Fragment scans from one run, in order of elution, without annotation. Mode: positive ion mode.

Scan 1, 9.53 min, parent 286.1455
mass/charge Abund
201.0558 999
135.0452 422
143.0493 174
202.0575 170
115.0543 160
228.8956 103
286.1442 89
171.0441 84
151.0981 65
173.0595 65
136.0475 50
230.8702 49

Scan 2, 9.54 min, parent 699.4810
mass/charge Abund
699.4785 999
599.5117 208
577.5234 161
575.5026 144
601.5240 113
598.4818 104
573.4908 82
120.9665 81
576.5193 69
600.5048 69
263.2402 65
95.0859 55

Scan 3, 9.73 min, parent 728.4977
mass/charge Abund
728.4973 999
603.5361 102
148.9978 87
601.5172 74
604.5460 60
590.5299 56
589.5212 54
599.5097 54
184.0682 51
725.4911 48
577.5251 33

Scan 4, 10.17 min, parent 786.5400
mass/charge Abund
184.0737 999
786.5393 341
603.5366 310
604.5410 118
784.5858 75
185.0754 52
207.9991 44
605.5401 26
95.0857 24
661.6105 24
86.0964 17
350.2631 16
123.1170 15
263.2359 14
341.3058 13
601.5233 13
337.2769 12
186.0803 12

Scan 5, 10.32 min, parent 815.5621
mass/charge Abund
815.5605 999
184.0743 201
687.6316 137
688.6356 74
157.1053 44
447.2984 41
679.4596 31
389.2507 28
207.9940 28
689.6345 25
621.4218 25
737.5081 25
185.0737 23
337.1095 20
563.3776 20
506.3331 20
425.4064 19
175.1295 19

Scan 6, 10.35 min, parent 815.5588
mass/charge Abund
815.5599 999
687.6315 237
184.0735 122
688.6307 77
185.0742 49
621.4185 38
447.2980 35
284.8218 34
117.0921 32
563.3777 27
233.1754 27
795.5507 26
679.4471 24
575.5172 24
737.5054 22
313.2023 22

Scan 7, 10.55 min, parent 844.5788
mass/charge Abund
844.5814 999
563.3799 48
621.4194 42
737.5020 39
447.2950 39
117.0899 38
679.4579 32
233.1723 30
505.3292 28
157.1030 27
659.5942 26
331.2130 22
842.6071 21
313.2028 20
795.5485 19
115.0753 19
622.4307 18
206.1408 17

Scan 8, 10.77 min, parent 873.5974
mass/charge Abund
873.6021 999
190.9021 47
621.4198 43
505.3327 38
679.4600 36
203.0539 35
447.3000 32
157.1021 22
186.1237 22
503.3258 21

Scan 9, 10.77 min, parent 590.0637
mass/charge Abund
590.0626 999
587.5560 61
505.3394 54
588.5512 47

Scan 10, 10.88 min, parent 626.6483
mass/charge Abund
623.0344 999
624.0339 710
541.0040 135
190.9032 101
478.9912 92
625.0367 85
542.0116 70
559.0208 70
540.0049 61
393.9640 60
623.3627 60
477.9907 54
331.9554 54
394.9709 46

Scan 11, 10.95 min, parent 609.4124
mass/charge Abund
609.4106 999
447.2930 80
505.3353 45

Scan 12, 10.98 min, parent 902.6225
mass/charge Abund
902.6187 999
505.3386 60
175.1335 40
621.4149 35
737.5019 34
795.5465 32
157.1108 32
447.2896 30
186.1230 26
679.4485 26
117.0836 25
206.1395 25
231.0843 24

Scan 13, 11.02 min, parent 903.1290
mass/charge Abund
903.1240 999
901.5936 67
175.1326 60
621.4238 39
117.0922 38
389.2441 36

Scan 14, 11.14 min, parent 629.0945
mass/charge Abund
629.0923 999
447.2937 55

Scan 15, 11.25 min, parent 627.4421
mass/charge Abund
624.0320 999
447.2880 474
505.3283 277

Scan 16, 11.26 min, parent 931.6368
mass/charge Abund
931.6390 999
200.1187 71
533.3282 49
186.1248 42
87.0425 41
928.6415 37
475.2901 30
621.4258 30
417.2471 29
117.0921 29

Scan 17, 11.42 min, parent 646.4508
mass/charge Abund
563.3798 999
496.3331 976
438.2877 921
203.0579 874
409.2774 788
496.8179 765
621.4231 726
447.2941 710
643.5394 687
351.2247 632
117.0891 624

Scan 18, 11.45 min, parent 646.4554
mass/charge Abund
563.3770 999
371.2390 933
447.2918 921
467.3198 891
380.2461 748
621.4178 712
389.2556 640
505.3323 628
525.3446 544
438.2864 515
417.2366 485
506.3395 473
409.2744 455
481.8108 455

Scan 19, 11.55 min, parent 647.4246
mass/charge Abund
647.4196 999
380.2557 174
621.4153 154
563.3838 148
496.3275 139
447.3063 124
409.2714 121

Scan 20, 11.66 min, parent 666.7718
mass/charge Abund
666.7701 999
423.2690 93
651.4360 92
467.3088 91
475.2826 70
467.8053 61
409.2692 60
649.4202 60
175.1294 57
447.2960 56
652.1098 56
651.7645 53
663.4704 52
158.9661 46
533.3312 46
226.9524 46
505.3434 45
621.4048 45

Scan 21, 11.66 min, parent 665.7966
mass/charge Abund
158.9639 999
417.2388 691
175.1322 596
467.3169 575
651.4291 565
649.4154 550
447.3008 525
423.2717 484
533.3169 439
475.2896 434

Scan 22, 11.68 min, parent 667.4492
mass/charge Abund
667.4496 999
651.7656 46
481.3122 42
87.0436 38
563.3731 38
467.3133 36
233.1744 33
226.9512 32
591.3733 32
652.0974 30
487.3192 25
175.1311 25
380.2484 24
651.4318 23
342.2239 21
417.2471 21
496.3274 21
652.4323 21

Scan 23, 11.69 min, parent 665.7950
mass/charge Abund
409.2765 999
533.3301 898
158.9649 892
90.9754 803
467.3071 779
505.3425 690
417.2438 684
475.2891 672
651.7729 672
438.2922 630
651.4330 624
447.2891 600
649.4121 577
87.0439 535
452.2895 518
157.1042 511
351.7340 476
175.1380 464

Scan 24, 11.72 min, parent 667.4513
mass/charge Abund
667.4508 999
651.7775 33
621.4229 33
467.3093 32
651.4313 30
447.2983 29
505.3296 29
157.1215 26
481.3062 25
438.2907 24
467.8145 23
475.2869 21
380.2522 21
649.3981 21
117.0919 20
438.7874 19
496.3300 18
525.3545 17

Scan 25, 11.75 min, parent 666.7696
mass/charge Abund
666.7704 999
226.9522 119
438.2927 113
652.1049 112
380.2491 109
496.3378 99
621.4001 98
409.2715 80
447.2926 80
331.2084 68
371.2375 64
452.2873 64
311.2940 63
505.3346 62
475.2901 61
186.1279 60
439.2933 60

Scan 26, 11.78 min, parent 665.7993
mass/charge Abund
158.9671 999
409.2751 657
438.2832 557
495.2629 534
389.2505 519
313.1979 511
136.0635 500
551.3395 473
467.3002 465
447.2964 457
226.9520 450
663.4644 423
175.1340 415
505.3370 403
380.2522 396
186.1240 380
496.2714 373
417.2489 353

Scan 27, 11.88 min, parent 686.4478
mass/charge Abund
686.4507 999
670.7813 71
649.4077 51
671.1075 48
394.2430 36
475.2870 35
157.1226 33
591.3709 33
452.2846 33
533.3370 33
117.0928 32
423.2622 32
671.4521 30

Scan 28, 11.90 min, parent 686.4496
mass/charge Abund
686.4507 999
671.1136 77
475.2861 65
423.2555 57
670.7893 54
452.7868 53
671.4499 46
510.3244 43
158.9636 40
87.0455 40
423.7712 38
365.2159 32
417.2576 32
591.3749 32
649.4049 31
683.4247 29

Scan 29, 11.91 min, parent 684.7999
mass/charge Abund
671.1142 999
417.2491 615
597.3952 528
336.2033 479
510.8301 475
670.7766 467
423.2612 429
649.4142 417
258.1665 388
233.1756 384
475.2876 384
452.7880 371
394.2443 367
539.8555 351
510.3293 347
591.3702 343
389.2540 334
452.2823 322

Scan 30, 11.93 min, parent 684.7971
mass/charge Abund
452.2870 999
670.7859 999
200.1223 966
481.2975 934
671.4439 927
671.1081 908
417.2460 803
671.7783 796
475.2930 783
157.1230 620
510.3260 548
226.9475 502

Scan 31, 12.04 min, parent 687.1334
mass/charge Abund
687.1345 999
685.4313 125
505.3456 32
496.3304 26
679.4592 24
438.2906 22
554.3805 21
496.8336 19
409.2749 19
649.4159 19

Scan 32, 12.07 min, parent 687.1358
mass/charge Abund
687.1349 999
685.4351 167
438.2870 79
505.3371 42
621.4191 41
447.2940 37
497.3335 32
380.2540 29
409.2686 29
467.3116 29
175.1363 26
351.2222 26
186.1211 23
409.7731 23
563.3795 22
496.3279 21
215.1434 21
680.4622 21

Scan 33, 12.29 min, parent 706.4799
mass/charge Abund
706.4825 999
226.9527 56
409.2672 55
467.3037 46
621.4081 38
690.1223 36

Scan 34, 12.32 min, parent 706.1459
mass/charge Abund
706.1473 999
438.2889 58
409.2728 42
447.2953 37
233.1695 34

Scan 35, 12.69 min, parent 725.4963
mass/charge Abund
725.4951 999
148.9984 244
723.4951 152
599.5010 119
685.4380 87
686.4315 72
597.4838 70
158.9668 67
467.3116 64
117.0886 63
600.5112 53

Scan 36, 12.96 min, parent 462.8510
mass/charge Abund
226.9520 999
90.9772 708
158.9631 686
162.0509 368

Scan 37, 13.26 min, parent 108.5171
mass/charge Abund
99.9474 999
57.9367 548
97.0090 543
87.0030 304
72.9371 275
106.0154 275
90.9483 180
96.0093 180
101.9458 176
92.9459 147
100.9467 145

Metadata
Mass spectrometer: maXis
Sample: method: C18 RP-UHPLC positive maXis; run type: blank
Project: GFOP - Food - Plate16 fruit/veg
Keywords: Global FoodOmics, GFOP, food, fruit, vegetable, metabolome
